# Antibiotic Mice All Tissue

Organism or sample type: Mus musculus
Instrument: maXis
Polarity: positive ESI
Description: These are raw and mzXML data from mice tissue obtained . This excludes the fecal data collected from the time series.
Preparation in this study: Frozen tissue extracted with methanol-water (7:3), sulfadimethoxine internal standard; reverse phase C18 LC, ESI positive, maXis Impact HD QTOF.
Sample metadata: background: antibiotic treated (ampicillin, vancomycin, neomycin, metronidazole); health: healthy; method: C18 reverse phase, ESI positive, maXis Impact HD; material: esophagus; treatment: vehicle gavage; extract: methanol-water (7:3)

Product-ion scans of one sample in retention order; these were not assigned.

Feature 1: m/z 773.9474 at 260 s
strong (>30%): 480.278 481.282
medium (5-30%): 126.023 462.267 463.272 482.275 498.287 499.295
weak (<5%): 337.254 355.264 483.278 500.291 516.306

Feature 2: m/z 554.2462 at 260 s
strong (>30%): 536.230 554.244
medium (5-30%): 126.030 147.116 148.001 215.147 265.112 462.264 480.262 481.286 500.205 518.229 519.226 537.229

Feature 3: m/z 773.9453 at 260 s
strong (>30%): 462.267 480.280 481.283
medium (5-30%): 126.022 463.272 482.275 498.290 499.296
weak (<5%): 337.252 355.265 516.303 517.311

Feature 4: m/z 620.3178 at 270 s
strong (>30%): 477.990 540.006
medium (5-30%): 331.949 351.961 393.970 413.976 415.971 455.989 475.992 541.010 558.017
weak (<5%): 352.947 391.976 602.028

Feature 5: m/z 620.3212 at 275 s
strong (>30%): 477.990 540.008
medium (5-30%): 331.954 351.963 393.970 395.960 413.978 415.974 455.984 457.988 475.995 541.010 558.021
weak (<5%): 289.946

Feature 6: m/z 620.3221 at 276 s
strong (>30%): 477.988 540.006 558.017
medium (5-30%): 247.931 289.942 331.951 351.962 353.954 393.967 413.977 415.972 455.993 475.994 541.009

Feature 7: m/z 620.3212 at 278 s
strong (>30%): 477.988 540.005 558.015
medium (5-30%): 289.942 290.927 331.952 393.966 413.977 415.973 455.984 457.980 475.991 478.989 541.006

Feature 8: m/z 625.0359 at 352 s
strong (>30%): 622.028
medium (5-30%): 477.988 540.007 558.018 623.031
weak (<5%): 393.970 475.994

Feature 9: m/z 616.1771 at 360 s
strong (>30%): 557.164 616.176
medium (5-30%): 188.091 311.251 558.167 614.187
weak (<5%): 106.073 140.070 206.100 437.201 464.259 499.183 555.182 557.093

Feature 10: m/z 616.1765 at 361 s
strong (>30%): 557.162 616.173
medium (5-30%): 558.168 559.159 614.182
weak (<5%): 106.062 312.999 337.248 439.197 462.267 498.141 530.169 543.139 555.162

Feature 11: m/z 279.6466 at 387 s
strong (>30%): 104.108 184.073
medium (5-30%): 95.087 112.991 118.922 125.000 131.001 162.944 172.950 192.958 198.970 210.963 216.980 228.977

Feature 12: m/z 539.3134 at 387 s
strong (>30%): 104.106 483.247
medium (5-30%): 146.984 184.073 337.272 473.200 502.328
weak (<5%): 86.099 105.111 240.098 338.271 484.260

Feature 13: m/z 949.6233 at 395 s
strong (>30%): 184.074 496.342
medium (5-30%): 313.264 454.288 497.343 498.252 498.351
weak (<5%): 518.320

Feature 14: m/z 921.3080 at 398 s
strong (>30%): 282.277
medium (5-30%): 283.278 300.288
weak (<5%): 120.079 130.068 159.097 184.075 247.241 300.239 301.305

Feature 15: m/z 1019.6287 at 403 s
strong (>30%): 496.340
medium (5-30%): 104.105 184.070 459.247 497.346 518.323
weak (<5%): 126.058 169.051 181.022 184.034 185.078 243.053 478.320 519.319

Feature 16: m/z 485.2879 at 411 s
strong (>30%): 104.107 184.075 313.273
medium (5-30%): 84.046 86.095 105.113 109.102 125.006 137.133 155.009 166.066 185.078 314.278 483.368

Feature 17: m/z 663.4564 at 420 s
strong (>30%): 343.227
medium (5-30%): 184.072 325.220 327.219 341.210 344.227 622.022
weak (<5%): 304.234 361.221

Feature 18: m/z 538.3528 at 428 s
strong (>30%): 184.075
medium (5-30%): 86.094 185.068 258.103 262.946 297.040 335.227 438.829

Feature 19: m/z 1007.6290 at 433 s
strong (>30%): 341.303 482.323
medium (5-30%): 342.308 421.270 464.310 465.320 483.329 526.299
weak (<5%): 216.062 310.312 484.319

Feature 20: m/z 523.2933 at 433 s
strong (>30%): 341.303
medium (5-30%): 155.010 173.021 184.072 267.265 342.307 354.300 421.270
weak (<5%): 88.038

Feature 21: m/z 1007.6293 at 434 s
strong (>30%): 341.305 482.326
medium (5-30%): 184.074 342.304 464.315 483.330 524.366 526.307 527.320
weak (<5%): 341.249 482.216 508.305

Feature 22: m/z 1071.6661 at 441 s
strong (>30%): 546.349
medium (5-30%): 104.107 487.275 524.371 546.292 547.359 548.285 549.303
weak (<5%): 525.369 548.358

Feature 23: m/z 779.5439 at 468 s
strong (>30%): 184.074 401.265
medium (5-30%): 402.271
weak (<5%): 146.980 185.078

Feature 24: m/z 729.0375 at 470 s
strong (>30%): 377.265
medium (5-30%): 184.073 378.270

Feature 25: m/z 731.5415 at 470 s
strong (>30%): 184.072 377.266
medium (5-30%): 378.269
weak (<5%): 185.077

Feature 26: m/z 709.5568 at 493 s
strong (>30%): 353.265 379.281
medium (5-30%): 184.073 353.219 354.269 380.285
weak (<5%): 185.077 186.077 381.291

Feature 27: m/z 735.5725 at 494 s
strong (>30%): 184.072 379.280
medium (5-30%): 380.284
weak (<5%): 185.076

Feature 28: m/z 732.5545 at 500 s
strong (>30%): 184.073 379.281
medium (5-30%): 380.283
weak (<5%): 185.078

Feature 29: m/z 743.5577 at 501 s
strong (>30%): 184.072
medium (5-30%): 86.095 95.088 185.076 247.240 263.231 337.262 601.519 602.529 603.528 604.536 743.552
weak (<5%): 339.280 405.269

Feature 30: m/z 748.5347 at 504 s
strong (>30%): 184.072
medium (5-30%): 95.090 123.117 138.039 185.079 185.134 279.262 324.024 361.273 603.561 604.547 606.497 607.510 609.529

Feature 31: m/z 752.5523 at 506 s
strong (>30%): 184.072
medium (5-30%): 91.050 109.103 124.999 361.272 362.275 390.279 392.302
weak (<5%): 121.110 163.109 185.076 389.305 570.534 695.477

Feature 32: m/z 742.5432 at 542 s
strong (>30%): 184.073
medium (5-30%): 126.020 184.033 185.079 263.196 601.513 602.509 603.536 604.536 605.431
weak (<5%): 306.286

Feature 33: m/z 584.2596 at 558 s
strong (>30%): 299.138
medium (5-30%): 227.121 269.104 286.129 287.137 300.141
weak (<5%): 268.117 271.111 271.155

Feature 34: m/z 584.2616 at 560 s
strong (>30%): 286.127 299.139
medium (5-30%): 227.116 228.126 271.141 300.141
weak (<5%): 83.086 169.086 238.126 269.098 282.277 287.130 299.021 452.201

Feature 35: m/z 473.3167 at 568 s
strong (>30%): 249.064 305.129 361.188
medium (5-30%): 250.069 361.151 362.189
weak (<5%): 121.098 185.149 187.024 363.205

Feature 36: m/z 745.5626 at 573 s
strong (>30%): 184.074 385.272
medium (5-30%): 266.281 279.269 354.275 364.259 386.279 607.509
weak (<5%): 95.084 117.068 119.082 279.236 365.266 385.222

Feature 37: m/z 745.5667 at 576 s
strong (>30%): 184.071 385.270
medium (5-30%): 91.051 107.085 131.084 175.147 266.281 279.266 364.260 386.272 603.519
weak (<5%): 81.068 109.102 143.083

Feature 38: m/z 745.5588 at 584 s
strong (>30%): 184.073 385.272
medium (5-30%): 107.084 133.103 143.085 201.159 266.280 364.258 386.282 603.526 607.505
weak (<5%): 81.069 169.106 279.274

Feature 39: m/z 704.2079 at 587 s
strong (>30%): 184.072
medium (5-30%): 185.077 223.060 355.070 371.100 372.107 429.079 445.123 446.124
weak (<5%): 239.089 358.073 359.026 365.266 430.081

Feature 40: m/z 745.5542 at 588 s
strong (>30%): 184.072 385.271
medium (5-30%): 106.074 121.102 123.079 123.116 145.098 279.266 364.256 386.278 601.492 603.537 604.536 605.543

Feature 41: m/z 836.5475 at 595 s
strong (>30%): 184.073 651.533
medium (5-30%): 121.099 251.148 268.002 284.002 285.978 337.254 421.270 652.525 653.540 654.561 655.575 832.582

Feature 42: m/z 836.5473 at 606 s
strong (>30%): 184.073
medium (5-30%): 185.074 186.072 207.944 207.999 268.000 283.985 338.003 341.296 435.216 551.480 554.509 651.540 652.528

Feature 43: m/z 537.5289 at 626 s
strong (>30%): 264.267 282.280
medium (5-30%): 188.091 253.264 280.259 281.296 282.343 283.278 299.313 305.013 318.796 363.792 381.792 453.784

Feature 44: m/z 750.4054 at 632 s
strong (>30%): 709.376 711.374
medium (5-30%): 97.106 141.053 184.071 361.279 385.278 386.280 577.498 709.269 709.301 710.383 711.436 712.372

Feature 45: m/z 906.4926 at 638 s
strong (>30%): 268.003 283.997 305.979
medium (5-30%): 184.072 283.021 284.998 303.985 306.979 322.014 603.526 605.547 627.525 904.478 906.494

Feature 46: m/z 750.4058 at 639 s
strong (>30%): 709.378 710.382 711.382
medium (5-30%): 712.382
weak (<5%): 145.101 148.994 184.069 187.145 279.269 385.273 386.277 709.240

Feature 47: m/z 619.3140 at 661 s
strong (>30%): 333.066 334.080 335.066 477.990 521.230 540.002
medium (5-30%): 289.937 315.050 331.952 393.987 455.992 477.948 523.220 558.031

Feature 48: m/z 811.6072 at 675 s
strong (>30%): 184.072
medium (5-30%): 146.981 185.078 186.076 627.520
weak (<5%): 80.945 164.003 164.918 177.115 208.008 605.556 752.517 771.674 808.535

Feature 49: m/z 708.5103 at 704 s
strong (>30%): 495.262 551.333 552.328 607.391 608.397 663.449
medium (5-30%): 439.210 440.210 496.275 497.269 607.323 609.399 664.460 665.461

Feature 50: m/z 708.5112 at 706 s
strong (>30%): 495.265 551.328 552.331 607.391 663.452
medium (5-30%): 439.203 496.266 553.339 608.396 609.395 664.453
weak (<5%): 497.272 663.380 665.468

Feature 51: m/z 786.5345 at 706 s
strong (>30%): 124.086 184.073
medium (5-30%): 122.097 185.072 551.325 552.334 607.388 663.460
weak (<5%): 125.086 146.984 495.267 551.257 608.402 609.401

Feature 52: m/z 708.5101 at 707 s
strong (>30%): 495.265 551.326 552.328 607.391 608.395 663.452
medium (5-30%): 439.199 496.270 553.328 609.397 664.456 665.456

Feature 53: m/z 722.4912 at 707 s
strong (>30%): 495.258 551.331 607.387 685.436
medium (5-30%): 439.205 496.268 497.281 552.329 553.323 608.410 663.446 664.457 665.447 685.322

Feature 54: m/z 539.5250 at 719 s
strong (>30%): 264.270
medium (5-30%): 96.083 132.989 181.078 252.270 265.246 265.270 282.278 283.275 503.508

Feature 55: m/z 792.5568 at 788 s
strong (>30%): 184.073
medium (5-30%): 93.067 132.859 151.080 185.073 222.892 267.266 305.294 337.276 341.309 605.555 623.505 651.534 652.533

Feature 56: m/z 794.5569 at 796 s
strong (>30%): 184.073
medium (5-30%): 95.089 186.072 267.270 605.557 651.536 652.530 653.543
weak (<5%): 93.069 182.109 183.118 272.184 606.536 732.476

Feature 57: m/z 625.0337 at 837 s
strong (>30%): 622.028
medium (5-30%): 540.005 623.029
weak (<5%): 393.969 415.970 475.995 477.987 558.016

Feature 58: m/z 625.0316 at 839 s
strong (>30%): 622.029
medium (5-30%): 540.006 623.031
weak (<5%): 393.972 477.988
